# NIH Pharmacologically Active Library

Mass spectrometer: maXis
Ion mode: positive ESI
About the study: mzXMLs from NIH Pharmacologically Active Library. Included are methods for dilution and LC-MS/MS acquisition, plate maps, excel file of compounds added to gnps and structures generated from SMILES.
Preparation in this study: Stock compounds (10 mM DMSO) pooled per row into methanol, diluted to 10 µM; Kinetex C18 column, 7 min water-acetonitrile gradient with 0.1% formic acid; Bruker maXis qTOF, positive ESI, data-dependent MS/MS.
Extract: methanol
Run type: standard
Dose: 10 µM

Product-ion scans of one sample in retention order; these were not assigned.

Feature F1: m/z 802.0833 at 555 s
+++ (above 30% of base peak): m/z 132.0278,162.9368,197.0498,201.9637,206.9955,213.0410,220.9851,222.9723,231.0012,252.9656,270.0983,329.1118,331.1131,366.1831,375.1777,375.6876,376.1894,460.2621,509.1471,537.3928,538.4078,543.3640,543.8711,544.3715,677.3436,679.3423,749.3448,751.3589

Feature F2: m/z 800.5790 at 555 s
+++ (above 30% of base peak): m/z 218.9908,230.9940,329.1085,459.2883,509.1526,543.3660,543.8771,544.3703,544.8602,571.3270,607.3210,609.2894,677.3411,678.3354,679.3216,749.3472,751.3655
++ (5-30%): m/z 134.9367,160.9376,186.9377,202.9549,277.0542,329.0862,377.1684,460.2878,545.3642,545.8726,618.3873

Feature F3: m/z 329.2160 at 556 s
+++ (above 30% of base peak): m/z 134.9403,162.9355,164.9322,180.9462,182.9412,220.9762,246.9975,259.0299
++ (5-30%): m/z 105.9081,106.9306,120.9326,131.9912,136.9556,140.9959,142.9980,144.9335,146.9447,151.0085,190.9646,210.9689,216.9819,221.0011,223.9829,230.9983,232.0054,232.9887,234.9567,239.0889

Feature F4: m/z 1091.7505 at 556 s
+++ (above 30% of base peak): m/z 577.3306,578.3300,579.3285
++ (5-30%): m/z 79.0246,137.1350,168.9377,188.9514,218.8759,240.9599,242.9551,259.1761,262.2823,306.9358,331.1954,343.1787,372.1793,385.0831,409.1469,410.1479,411.1421,412.1490,537.3998,573.3480,575.7477,577.8317,579.4628,580.3295,801.5141

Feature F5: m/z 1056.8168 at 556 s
+++ (above 30% of base peak): m/z 537.3925,538.3973,539.3943
++ (5-30%): m/z 540.3983

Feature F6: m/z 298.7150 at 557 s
+++ (above 30% of base peak): m/z 121.1078,126.9516,143.9154,149.0583,162.9182,162.9720,198.9734,201.0002,216.9830,219.0193,234.9932,238.0254
++ (5-30%): m/z 110.9786,111.9715,116.9109,124.0828,128.9773,144.9600,145.0614,146.9976,172.9189,178.9270,182.9921,184.0077,210.9921,216.9193,218.9790,253.0063

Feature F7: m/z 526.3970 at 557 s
+++ (above 30% of base peak): m/z 128.9857,182.9940,201.0063,214.9101,219.0194,220.0168,227.8829,237.0292,273.0240,275.0172,307.0230,330.8985,387.2065,387.8495,475.2056,475.2372
++ (5-30%): m/z 110.9785,123.1114,149.1336,166.9980,170.0000,184.9890,206.9411,220.2739,238.0381,246.9135,405.2143,485.4400

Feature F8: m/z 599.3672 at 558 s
+++ (above 30% of base peak): m/z 144.9646,162.9698,216.9854,219.1627,234.9941,253.0059,385.1711,386.1729,403.1817
++ (5-30%): m/z 110.9767,134.1495,195.0016,198.9683,198.9897,200.0027,200.9694,201.0089,221.0189,243.1593,372.7710,373.8516,387.1609,389.1662,405.1824,411.2840,429.7844,534.8339,599.3613

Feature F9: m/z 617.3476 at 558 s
+++ (above 30% of base peak): m/z 128.9631,161.9391,161.9821,162.9348,164.9315,167.0520,180.9466,186.9242,186.9548,210.9342,218.9924,222.9642,234.9433,237.0683,240.9574,241.9635,250.9392,259.9539,289.0005,329.1117,341.9080,385.1706,391.1490,409.1513,471.1934,577.3314,579.3279,595.4072

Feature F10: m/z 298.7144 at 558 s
+++ (above 30% of base peak): m/z 110.9723,126.9513,128.9860,144.9636,162.9751,182.9975,198.9803,216.9828,253.0099
++ (5-30%): m/z 95.0838,117.9634,127.9546,144.8983,146.9642,158.9290,164.9951,170.9250,180.9910,185.1227,186.9132,191.9369,202.8726,206.0115,219.0197,234.9901,235.9265,237.0222,241.1497

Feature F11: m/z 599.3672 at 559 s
+++ (above 30% of base peak): m/z 144.9632,198.9754,216.9819,234.9924,385.1688,386.1752,403.1871,599.3662
++ (5-30%): m/z 127.0871,162.9832,173.1256,175.9998,180.9935,212.1499,214.9220,219.1718,235.9982,243.1637,257.9200,278.9422,279.0619,289.7994,387.1663,402.7752,425.1917,453.7987,489.9493,504.7920

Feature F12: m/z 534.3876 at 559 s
+++ (above 30% of base peak): m/z 93.0626,144.9607,162.9715,216.9833,234.9988,403.1845
++ (5-30%): m/z 94.0714,99.9598,115.0247,134.9921,143.0118,171.0109,218.9818,235.9951,242.8427,250.9411,252.9039,268.9252,338.3619,370.2159,385.1719,403.7944,411.9460,414.2964,447.8234,455.8404,471.3011,486.1810

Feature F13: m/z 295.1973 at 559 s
+++ (above 30% of base peak): m/z 75.0644,110.9858,114.1171,121.0639,126.9542,128.9856,140.9183,141.9167,142.1278,144.9606,149.1238,157.8944,158.9279,174.0276,178.8976,180.9898,198.9745,201.9863,204.9359,211.9818,216.9822,234.9523,234.9926,243.1653,243.3081,250.9390,276.1173
++ (5-30%): m/z 178.9322

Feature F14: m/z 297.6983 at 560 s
+++ (above 30% of base peak): m/z 126.9526,144.9600,158.9264,162.9740,198.9722,214.9192,216.9815,219.0229,234.9934
++ (5-30%): m/z 110.9749,118.8339,128.9584,130.9373,151.9171,156.9675,169.9219,170.9242,180.8943,180.9840,182.9317,182.9983,193.9134,201.0018,216.8867,227.1710,227.8675,271.0572,291.1119

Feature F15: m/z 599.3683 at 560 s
+++ (above 30% of base peak): m/z 216.9825,218.9832,234.9963,385.1705,386.1709,403.1856,599.3647
++ (5-30%): m/z 51.0244,97.0775,110.9712,144.9658,162.9700,180.9826,186.9348,198.9767,216.9453,220.9772,237.0005,243.1678,289.9618,291.9581,296.0019,319.8338,329.1171,397.4441,458.7981,482.2303,527.3064

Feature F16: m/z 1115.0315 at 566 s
+++ (above 30% of base peak): m/z 194.0344
++ (5-30%): m/z 50.9634,109.9567,123.8413,132.1057,167.0057,171.8189,192.0146,193.0859,195.0400,196.0344,197.0247,197.0471,206.0289,256.8730,391.1610,396.8340,422.0133,491.1047,599.3770,604.7441,885.6150,966.0070,1002.0175,1006.0158,1078.6023,1087.3529,1107.9856

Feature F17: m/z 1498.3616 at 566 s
+++ (above 30% of base peak): m/z 240.9549,577.3268,578.3422,579.3214,580.3282,994.6722
++ (5-30%): m/z 192.9974,337.7439,351.9842,409.1487,410.1548,411.1752,412.1606,576.9905,577.4017,579.4935,580.0926,581.3342,582.3334,796.5132,846.6996,890.2529,929.5933,1070.2321,1116.4886,1131.5825,1145.7603,1203.3470

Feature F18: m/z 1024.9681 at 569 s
+++ (above 30% of base peak): m/z 710.9234,783.5062,787.5672,984.9094,1001.9547
++ (5-30%): m/z 148.0830,296.8795,324.8332,359.8238,537.3959,641.2126,643.9118,677.9888,737.8725,782.0528,789.8925,814.1970,877.8544,902.9999,944.0067,983.9186,984.1351,985.9529,986.1403,1003.9286,1003.9902,1004.9421,1014.9421

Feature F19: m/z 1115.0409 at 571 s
+++ (above 30% of base peak): m/z 194.0343,196.0323
++ (5-30%): m/z 76.9331,77.0833,138.9402,149.1846,154.0985,176.0051,178.0282,189.9979,192.0300,195.0335,197.0362,197.1363,211.9876,213.0118,213.9919,216.8605,479.0149,481.6976,633.1440,642.2058,765.4385,784.0744,857.3943,892.0701,947.0532,1036.9547

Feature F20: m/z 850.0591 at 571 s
+++ (above 30% of base peak): m/z 228.9114,524.1080,692.7956,716.5596,728.0118,789.9819,807.9982,808.9691
++ (5-30%): m/z 175.9927,217.0687,287.9930,312.2939,319.9266,328.9678,359.9483,452.9427,497.7071,523.9467,553.9983,564.1018,644.1289,672.0509,676.0504,677.1169,727.5125,796.5742,809.0087,810.1016

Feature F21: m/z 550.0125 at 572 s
+++ (above 30% of base peak): m/z 115.9606,121.9657,135.9790,180.1323,189.9321,228.9235,230.9304,236.9548,237.9761,250.9138,338.9260,342.2391,348.8208,354.0930,392.7853,406.9040,420.0078,434.2727,439.3141,443.2862,445.4049,448.7969,452.1002,453.9406,454.9342,455.8532,461.2702,544.9614

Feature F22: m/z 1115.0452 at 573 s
+++ (above 30% of base peak): m/z 194.0343,196.0318
++ (5-30%): m/z 60.0687,95.1051,112.9169,114.0832,145.0470,150.9963,165.0693,176.0265,192.0122,192.8784,193.0913,195.0383,195.0627,195.0961,195.9003,197.1168,202.9917,203.0173,591.0683,829.9469,855.3734,901.5411,944.9658,962.5822,997.1524,1056.9183

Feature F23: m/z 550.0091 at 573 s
+++ (above 30% of base peak): m/z 92.9455,115.9615,132.0392,210.9515,229.9195,247.9424,372.2753,374.9490,382.7393,395.4591,407.7636,422.6715,426.8185,429.7471,510.2264
++ (5-30%): m/z 117.9526,184.9497,232.8854,321.3646,337.9338,338.9224,356.3513,376.8745,418.2394,442.4904,472.2350,483.4378,516.6665

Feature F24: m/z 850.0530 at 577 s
+++ (above 30% of base peak): m/z 563.9826,808.0001
++ (5-30%): m/z 236.9670,248.8970,268.0218,342.2727,391.9285,442.0341,460.9796,462.6733,481.0164,524.0760,540.9358,544.9706,568.6679,623.0532,629.7281,633.8904,655.9722,672.9541,675.9882,690.7069,725.5972,733.9741,739.8578,759.1684,807.9107,824.2628

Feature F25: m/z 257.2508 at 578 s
+++ (above 30% of base peak): m/z 93.0857,123.1423,134.9320,136.9183,156.8881,160.9047,165.9399,167.9176,179.9214,183.9158,200.8818,204.9644,209.1313,216.9367,227.9338,234.9615,252.9419
++ (5-30%): m/z 122.9701,127.0041,144.0826,177.8928,186.0679,214.9304,231.8387

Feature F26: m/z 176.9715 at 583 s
+++ (above 30% of base peak): m/z 102.0139,114.9478,116.9797,128.9561,140.0992,142.9761

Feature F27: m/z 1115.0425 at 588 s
+++ (above 30% of base peak): m/z 194.0323,196.0328
++ (5-30%): m/z 66.0930,78.9096,107.9643,161.9999,176.0184,192.0032,194.1133,195.0355,197.0330,204.0225,621.1969,721.8656,728.5923,759.3170,787.1263,831.8922,857.3249,875.6330,891.5714,901.5057,908.1872,923.0143,936.4992,969.6660,1015.6782,1034.4124

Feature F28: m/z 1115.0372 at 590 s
+++ (above 30% of base peak): m/z 194.0365,196.0324
++ (5-30%): m/z 123.8921,150.1854,165.0130,184.1291,191.0693,193.1604,194.0826,195.0222,197.0385,199.9660,213.0089,241.0687,573.6147,580.7297,618.6345,698.1177,829.9639,833.5457,842.8575,863.8521,881.1006,893.0690,932.0272,991.2092,999.8691,1036.8842

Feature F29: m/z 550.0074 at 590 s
+++ (above 30% of base peak): m/z 110.0610,115.9602,117.9569,120.0761,133.9696,137.1280,151.9442,154.9001,172.9581,193.9662,239.9606,257.9648,288.9158,304.9270,321.9346,340.7973,360.9269,361.8539,382.7859,405.8928,408.7891,431.0228,436.8646,441.9546,490.8440,523.9415
++ (5-30%): m/z 232.8337,523.6751

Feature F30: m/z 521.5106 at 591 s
+++ (above 30% of base peak): m/z 150.9699,153.9874,154.9694,168.9777,173.9883,175.9866,188.8720,289.1763,292.9828,315.7998,319.9301,328.8667,352.9815,377.4543,379.8477,387.8218,400.2029,401.7799,405.4839,412.8392,413.9197,424.4737,451.4782,453.9344,470.5409,484.8566,488.0875,498.8488

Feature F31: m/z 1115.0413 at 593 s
+++ (above 30% of base peak): m/z 104.0849,167.9122,176.0236,179.0202,194.0340,195.0296,195.0970,196.0375,204.0196
++ (5-30%): m/z 68.0638,189.0527,192.0170,195.1141,196.8319,197.0470,491.2412,504.4659,588.6902,602.9439,638.8663,643.6393,709.8838,710.5309,813.7883,869.9763,911.5550,917.7730,921.9563

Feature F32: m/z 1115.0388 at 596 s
+++ (above 30% of base peak): m/z 194.0336
++ (5-30%): m/z 174.0120,176.8352,192.0197,194.1049,195.0405,196.0348,310.8992,447.8446,544.4320,672.5775,718.6712,734.7672,807.9055,837.1586,886.0114,903.7120,915.5554,965.0231,965.2580,977.3786,1021.0831,1052.9236
+ (below 5%): m/z 907.2455

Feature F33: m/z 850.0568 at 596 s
+++ (above 30% of base peak): m/z 132.9878,188.9514,270.8872,288.0066,349.9891,359.9563,458.9522,461.9888,521.9688,550.4066,563.9933,564.9343,564.9769,591.7412,594.0044,660.4511,671.9789,675.9766,676.9928,808.0019,808.0956,810.0056,810.6005
++ (5-30%): m/z 299.9085,347.9998,452.8243,695.0031,806.3900
